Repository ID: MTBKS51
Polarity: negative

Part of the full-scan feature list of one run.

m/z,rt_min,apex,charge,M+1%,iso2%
402.914,0.71,4.3e2,1,36,38
500.916,0.71,3.4e2,-,-,-
274.957,0.71,3.0e2,-,-,-
174.956,0.71,3.0e2,-,-,-
386.937,0.71,2.4e2,-,-,-
501.917,0.71,2.3e2,-,-,-
388.937,0.71,1.4e2,-,-,-
503.908,0.71,1.3e2,-,-,-
387.942,0.71,1.2e2,-,-,-
744.844,0.71,1.2e2,-,-,-
615.895,0.71,1.0e2,-,-,-
730.874,0.71,7.9e1,-,-,-
146.960,0.71,7.2e1,-,-,-
272.957,0.72,8.7e2,-,-,-
516.891,0.72,3.8e2,-,-,-
114.988,0.72,3.2e2,-,-,-
502.914,0.72,2.8e2,-,-,-
518.893,0.72,2.4e2,-,-,-
532.870,0.72,2.1e2,1,37,-
517.896,0.72,2.1e2,-,-,-
630.875,0.72,2.0e2,-,-,-
418.890,0.72,1.5e2,1,21,26
632.869,0.72,1.4e2,-,-,-
646.848,0.72,1.3e2,1,63,72
631.868,0.72,1.2e2,-,-,-
616.886,0.72,1.2e2,-,-,-
746.847,0.72,1.2e2,-,-,-
519.881,0.72,1.1e2,-,-,-
614.894,0.72,1.1e2,-,-,-
745.855,0.72,9.5e1,-,-,-
633.859,0.72,9.0e1,-,-,-
747.839,0.72,8.7e1,-,-,-
762.826,0.72,8.5e1,-,-,-
116.988,0.72,6.8e1,-,-,-
115.991,0.72,6.4e1,-,-,-
776.804,0.72,6.3e1,-,-,-
288.935,0.73,5.6e2,1,25,20
662.819,0.73,6.5e1,-,-,-
158.977,0.76,8.3e2,-,-,-
410.860,0.76,6.3e2,-,-,-
159.981,0.76,1.9e2,-,-,-
160.978,0.76,1.6e2,-,-,-
242.939,0.77,8.3e2,1,20,-
326.900,0.77,6.9e2,-,-,-
145.932,0.77,7.3e1,-,-,-
296.880,0.78,1.6e3,1,6,28
380.841,0.78,1.4e3,-,-,-
548.762,0.78,1.3e3,1,8,44
464.800,0.78,1.2e3,-,-,-
632.721,0.78,1.0e3,-,-,-
716.682,0.78,1.0e3,1,9,62
800.641,0.78,9.2e2,-,-,-
884.604,0.78,7.5e2,-,-,-
802.642,0.78,6.7e2,-,-,-
634.721,0.78,6.0e2,-,-,-
886.597,0.78,5.7e2,-,-,-
968.564,0.78,5.3e2,-,-,-
1052.524,0.78,5.0e2,-,-,-
466.801,0.78,5.0e2,-,-,-
382.842,0.78,4.9e2,-,-,-
970.566,0.78,4.8e2,-,-,-
1390.375,0.78,3.6e2,-,-,-
1220.448,0.78,3.2e2,1,53,-
804.639,0.78,2.4e2,-,-,-
1388.370,0.78,2.3e2,-,-,-
972.560,0.78,1.8e2,-,-,-
112.987,0.78,1.6e2,-,-,-
552.761,0.78,1.3e2,-,-,-
1179.459,0.78,1.3e2,-,-,-
784.675,0.78,1.2e2,-,-,-
212.921,0.79,5.8e2,-,-,-
1305.397,0.79,1.2e2,-,-,-
214.919,0.79,1.1e2,-,-,-
280.908,0.79,1.1e2,-,-,-
890.562,0.79,9.6e2,-,-,-
722.639,0.79,8.6e2,-,-,-
892.559,0.79,7.4e2,-,-,-
724.635,0.79,6.1e2,-,-,-
814.557,0.79,3.9e2,-,-,-
556.720,0.79,3.5e2,-,-,-
130.960,0.79,3.2e2,-,-,-
1150.411,0.79,1.9e2,-,-,-
1399.305,0.79,8.8e1,-,-,-
128.958,0.80,3.0e3,-,-,-
554.719,0.80,6.6e2,-,-,-
728.601,0.80,5.5e2,-,-,-
472.760,0.80,3.8e2,-,-,-
562.681,0.80,2.1e2,-,-,-
129.965,0.80,1.1e2,-,-,-
678.641,0.81,1.7e2,-,-,-
1096.462,0.81,1.6e2,-,-,-
424.992,0.81,8.3e1,-,-,-
187.998,0.82,7.0e2,-,-,-
257.067,0.82,2.3e2,-,-,-
131.083,0.82,2.0e2,-,-,-
104.034,0.83,8.2e2,-,-,-
173.104,0.83,5.8e2,-,-,-
131.046,0.83,5.2e2,-,-,-
145.060,0.84,1.1e3,-,-,-
333.059,0.84,1.8e2,-,-,-
162.938,0.85,3.1e3,-,-,-
164.941,0.85,3.2e2,-,-,-
364.840,0.85,4.5e2,-,-,-
538.724,0.85,3.2e2,-,-,-
245.044,0.85,2.8e2,-,-,-
399.821,0.85,2.0e2,-,-,-
573.705,0.85,1.9e2,-,-,-
641.675,0.85,1.8e2,-,-,-
540.721,0.85,1.6e2,-,-,-
437.770,0.85,1.4e2,-,-,-
434.801,0.85,1.2e2,-,-,-
977.514,0.85,1.2e2,-,-,-
195.050,0.85,1.2e2,-,-,-
535.751,0.85,7.9e1,-,-,-
146.046,0.87,6.9e1,-,-,-
107.994,0.87,6.5e1,-,-,-
165.041,0.88,7.6e1,-,-,-
259.024,0.88,7.3e1,-,-,-
353.088,0.89,1.2e2,-,-,-
738.926,0.90,7.5e1,-,-,-
316.743,0.91,1.9e2,-,-,-
565.043,0.92,4.8e2,-,-,-
606.067,0.93,1.8e2,-,-,-
710.925,0.93,1.6e2,-,-,-
439.077,0.94,3.2e3,-,-,-
575.008,0.94,4.3e2,-,-,-
920.101,0.94,2.0e2,-,-,-
1262.211,0.94,2.0e2,-,-,-
1298.179,0.94,1.4e2,-,-,-
404.100,0.95,1.4e3,1,16,5
781.196,0.95,1.3e3,-,-,-
1161.257,0.95,8.4e2,1,43,-
601.128,0.95,8.1e2,1,24,-
566.151,0.95,6.4e2,-,-,-
440.086,0.95,6.3e2,-,-,-
377.083,0.95,5.5e2,-,-,-
819.138,0.95,4.5e2,1,38,-
917.117,0.95,4.3e2,-,-,-
730.142,0.95,3.6e2,-,-,-
683.218,0.95,3.6e2,-,-,-
242.079,0.95,3.4e2,-,-,-
1123.308,0.95,2.9e2,-,-,-
209.067,0.95,2.6e2,-,-,-
1004.211,0.95,2.3e2,1,49,-
379.083,0.95,2.2e2,-,-,-
955.069,0.95,1.8e2,-,-,-
643.160,0.95,1.7e2,-,-,-
1323.307,0.95,1.5e2,-,-,-
913.253,0.95,1.5e2,-,-,-
919.126,0.95,1.0e2,-,-,-
736.125,0.95,8.5e1,-,-,-
224.070,0.95,8.4e1,-,-,-
605.185,0.95,8.3e1,-,-,-
341.105,0.96,1.1e3,-,-,-
436.039,0.96,6.8e2,-,-,-
390.043,0.96,5.7e2,-,-,-
115.003,0.96,4.4e2,-,-,-
342.113,0.96,1.9e2,-,-,-
232.889,0.96,1.8e2,-,-,-
503.158,0.96,1.5e2,-,-,-
452.036,0.96,1.3e2,-,-,-
310.952,0.96,1.2e2,-,-,-
866.075,0.96,1.1e2,-,-,-
323.028,0.96,1.0e2,-,-,-
945.116,0.96,9.3e1,-,-,-
113.031,0.96,8.1e1,-,-,-
491.987,0.96,7.5e1,-,-,-
466.050,0.96,7.3e1,-,-,-
488.987,0.96,1.8e2,-,-,-
638.021,0.96,6.8e1,-,-,-
523.959,0.97,2.7e2,1,18,-
577.975,0.98,8.1e1,-,-,-
133.014,0.99,2.3e2,-,-,-
566.047,1.01,9.0e1,1,34,-
503.159,1.17,6.8e1,-,-,-
272.091,1.21,8.6e1,-,-,-
360.004,1.22,1.3e2,-,-,-
272.087,1.22,7.4e1,-,-,-
391.038,1.22,7.1e1,-,-,-
360.013,1.28,1.4e2,-,-,-
523.964,1.31,6.9e1,-,-,-
523.955,1.32,8.6e1,-,-,-
391.043,1.34,1.1e2,-,-,-
337.075,1.35,1.5e2,-,-,-
817.033,1.37,1.0e2,-,-,-
787.016,1.37,9.1e1,-,-,-
755.013,1.40,6.8e1,1,52,-
456.950,1.40,6.3e1,-,-,-
359.011,1.42,4.8e2,-,-,-
703.064,1.42,9.1e1,-,-,-
361.011,1.42,7.7e1,-,-,-
703.054,1.44,9.1e1,-,-,-
128.036,1.45,9.0e1,-,-,-
457.963,1.45,7.5e1,1,35,-
272.088,1.45,2.7e2,-,-,-
666.068,1.45,2.5e2,1,63,28
210.089,1.45,8.3e1,-,-,-
637.110,1.45,6.7e1,-,-,-
338.065,1.45,6.3e1,-,-,-
306.073,1.46,9.0e2,-,-,-
344.031,1.46,1.9e2,-,-,-
307.080,1.46,1.7e2,-,-,-
143.046,1.46,1.0e2,-,-,-
1054.148,1.46,9.9e1,-,-,-
288.068,1.46,9.0e1,-,-,-
733.068,1.47,2.5e2,1,30,32
254.078,1.47,1.8e2,-,-,-
748.026,1.47,1.1e2,-,-,-
651.111,1.47,8.9e1,1,27,-
695.113,1.47,7.9e1,-,-,-
308.073,1.47,7.9e1,-,-,-
523.955,1.48,6.8e1,-,-,-
179.048,1.48,6.5e1,-,-,-
969.170,1.49,7.4e1,-,-,-
1055.127,1.49,7.2e1,-,-,-
540.049,1.51,3.6e2,1,21,5
1084.159,1.51,1.8e2,1,43,36
1051.139,1.51,1.0e2,1,49,-
829.988,1.53,8.2e1,-,-,-
436.038,1.58,5.6e2,1,15,18
786.011,1.60,1.0e2,-,-,-
785.019,1.66,4.3e2,1,29,32
755.005,1.66,1.2e2,1,31,-
358.015,1.67,2.3e3,-,-,-
359.029,1.67,6.5e2,-,-,-
360.023,1.67,5.2e2,1,15,-
526.949,1.67,7.2e1,-,-,-
769.046,1.67,7.0e1,-,-,-
274.990,1.67,6.7e1,-,-,-
799.980,1.67,1.4e2,-,-,-
259.013,1.67,9.0e1,-,-,-
389.038,1.69,1.3e3,-,-,-
332.013,1.69,7.9e1,-,-,-
556.958,1.70,1.2e2,-,-,-
801.018,1.70,8.9e1,-,-,-
467.991,1.70,8.2e1,-,-,-
1190.038,1.70,7.0e1,-,-,-
388.016,1.71,3.2e3,-,-,-
390.035,1.71,1.0e3,1,17,8
815.029,1.71,5.2e2,1,28,33
829.983,1.71,1.4e2,1,43,41
388.509,1.71,1.1e2,-,-,-
799.063,1.71,8.1e1,-,-,-
542.005,1.71,6.8e1,-,-,-
330.120,1.83,7.2e1,-,-,-
763.206,1.87,1.8e2,1,31,-
611.136,1.89,4.6e2,1,27,13
180.065,1.89,7.5e1,-,-,-
513.139,1.90,1.1e2,-,-,-
326.112,1.93,6.8e1,-,-,-
515.156,1.97,1.4e2,-,-,-
645.178,1.97,7.9e1,-,-,-
763.207,1.98,1.7e2,-,-,-
450.050,2.00,1.2e3,1,20,21
647.199,2.01,1.6e2,1,34,-
685.176,2.05,9.7e1,-,-,-
645.181,2.11,8.2e1,-,-,-
402.050,2.12,4.8e2,-,-,-
436.037,2.19,6.7e1,-,-,-
303.070,2.22,1.1e2,-,-,-
783.039,2.26,6.1e2,1,28,-
801.000,2.26,1.4e2,-,-,-
768.071,2.26,1.1e2,-,-,-
771.045,2.26,1.0e2,-,-,-
895.969,2.27,1.3e2,-,-,-
877.948,2.27,1.1e2,-,-,-
795.997,2.27,9.8e1,1,47,-
1169.054,2.27,7.6e1,-,-,-
786.033,2.27,6.4e1,-,-,-
373.020,2.27,3.8e3,-,-,-
372.480,2.27,3.0e3,-,-,-
1171.045,2.27,9.1e2,-,-,-
1544.091,2.27,1.4e2,-,-,-
878.960,2.27,1.4e2,1,51,-
1135.153,2.27,1.2e2,-,-,-
1156.084,2.27,1.1e2,-,-,-
1252.011,2.27,8.1e1,1,71,-
745.083,2.28,4.3e3,1,28,23
451.996,2.28,4.1e3,1,13,16
374.024,2.28,3.5e3,1,11,-
372.634,2.28,2.9e3,-,-,-
372.323,2.28,1.9e3,-,-,-
1172.050,2.28,1.4e3,1,61,53
825.040,2.28,1.3e3,1,30,30
372.886,2.28,9.8e2,-,-,-
665.130,2.28,7.7e2,1,26,20
130.033,2.28,7.1e2,1,9,6
259.011,2.28,6.7e2,-,-,-
373.263,2.28,6.5e2,-,-,-
373.612,2.28,6.2e2,-,-,-
374.601,2.28,5.9e2,-,-,-
1118.133,2.28,4.6e2,1,48,-
372.734,2.28,4.1e2,-,-,-
274.989,2.28,3.7e2,-,-,-
373.430,2.28,3.3e2,-,-,-
531.955,2.28,3.2e2,-,-,-
290.985,2.28,2.4e2,-,-,-
904.995,2.28,2.4e2,-,-,-
534.093,2.28,1.7e2,1,22,-
195.031,2.28,1.6e2,-,-,-
614.047,2.28,1.3e2,-,-,-
320.959,2.28,1.1e2,-,-,-
292.085,2.28,1.1e2,-,-,-
194.013,2.28,1.1e2,-,-,-
373.666,2.28,1.1e2,-,-,-
1546.113,2.28,9.8e1,-,-,-
1170.063,2.28,9.7e1,-,-,-
1199.104,2.28,9.5e1,-,-,-
1547.092,2.28,8.3e1,1,65,-
1571.142,2.28,7.1e1,1,96,-
533.952,2.28,6.8e1,-,-,-
801.996,2.28,6.8e1,-,-,-
241.002,2.29,3.7e2,1,10,-
1142.092,2.29,2.1e2,1,45,42
209.991,2.29,1.4e2,-,-,-
227.023,2.29,1.3e2,-,-,-
896.965,2.29,1.1e2,-,-,-
796.013,2.29,9.2e1,-,-,-
260.018,2.29,7.7e1,-,-,-
1140.125,2.29,7.2e1,-,-,-
1215.108,2.29,6.7e1,-,-,-
1156.098,2.30,1.2e2,-,-,-
376.057,2.30,9.2e1,-,-,-
719.038,2.30,6.7e1,1,70,-
797.995,2.31,1.2e3,1,31,26
769.048,2.31,4.4e2,1,32,23
767.065,2.31,3.9e2,-,-,-
1286.192,2.31,8.9e1,-,-,-
909.151,2.32,9.8e2,1,37,30
1282.202,2.32,8.4e2,1,53,49
785.037,2.32,2.1e2,-,-,-
770.044,2.32,1.3e2,1,74,-
248.848,2.32,7.7e1,-,-,-
536.108,2.33,4.4e2,1,28,-
470.958,2.34,2.0e2,-,-,-
464.066,2.39,8.3e2,1,20,22
224.056,2.41,2.3e2,-,-,-
341.090,2.44,1.6e2,-,-,-
303.068,2.46,2.7e2,-,-,-
401.986,2.46,9.0e1,1,29,-
404.065,2.46,8.4e1,-,-,-
450.051,2.52,9.5e1,-,-,-
309.063,2.54,1.0e2,-,-,-
373.043,2.55,7.2e1,-,-,-
406.024,2.59,1.0e3,1,17,15
463.041,2.59,5.6e2,1,24,13
479.037,2.59,3.8e2,1,26,15
422.021,2.59,1.6e2,1,14,-
477.022,2.60,3.3e2,1,27,-
315.066,2.66,1.1e3,-,-,-
382.096,2.66,1.6e2,-,-,-
413.988,2.66,9.6e1,-,-,-
414.991,2.66,7.8e1,-,-,-
316.075,2.67,3.0e2,1,31,-
450.052,2.69,3.1e2,1,20,18
322.095,2.69,1.4e2,1,22,-
138.056,2.77,1.2e2,-,-,-
504.078,2.80,6.6e1,-,-,-
495.071,2.82,1.2e2,-,-,-
403.999,2.83,1.5e2,-,-,-
478.073,2.88,3.2e3,-,-,-
479.084,2.88,8.6e2,-,-,-
480.082,2.88,7.9e2,-,-,-
414.085,2.88,9.1e1,-,-,-
432.098,2.94,1.7e2,-,-,-
727.185,2.97,2.5e2,1,29,-
387.057,2.98,1.1e3,-,-,-
388.054,2.98,8.3e2,-,-,-
389.062,2.98,1.4e2,-,-,-
421.049,3.14,1.2e3,-,-,-
422.043,3.14,1.1e3,1,17,8
518.960,3.14,1.9e2,1,22,-
436.036,3.15,8.6e2,1,18,-
508.092,3.15,2.0e2,-,-,-
372.038,3.15,8.9e1,-,-,-
323.127,3.16,1.0e3,-,-,-
324.136,3.16,2.0e2,-,-,-
285.060,3.21,3.8e2,1,16,-
161.082,3.22,1.1e2,-,-,-
203.081,3.23,8.1e1,-,-,-
372.044,3.26,6.5e1,-,-,-
551.172,3.31,1.4e2,-,-,-
591.017,3.38,3.4e2,-,-,-
593.020,3.38,6.8e1,-,-,-
985.207,3.39,3.2e2,-,-,-
493.088,3.40,3.3e3,-,-,-
494.097,3.40,3.0e3,-,-,-
428.101,3.40,4.3e2,1,21,15
572.057,3.40,3.6e2,1,22,26
993.065,3.40,3.5e2,1,45,32
860.201,3.40,2.5e2,-,-,-
496.104,3.40,2.0e2,-,-,-
962.138,3.40,1.1e2,1,59,-
964.116,3.40,1.1e2,-,-,-
940.155,3.41,1.1e3,1,40,35
1442.129,3.41,2.2e2,-,-,-
1444.125,3.41,1.5e2,1,63,42
480.053,3.41,9.7e1,-,-,-
248.846,3.41,8.8e1,-,-,-
449.420,3.41,7.9e1,-,-,-
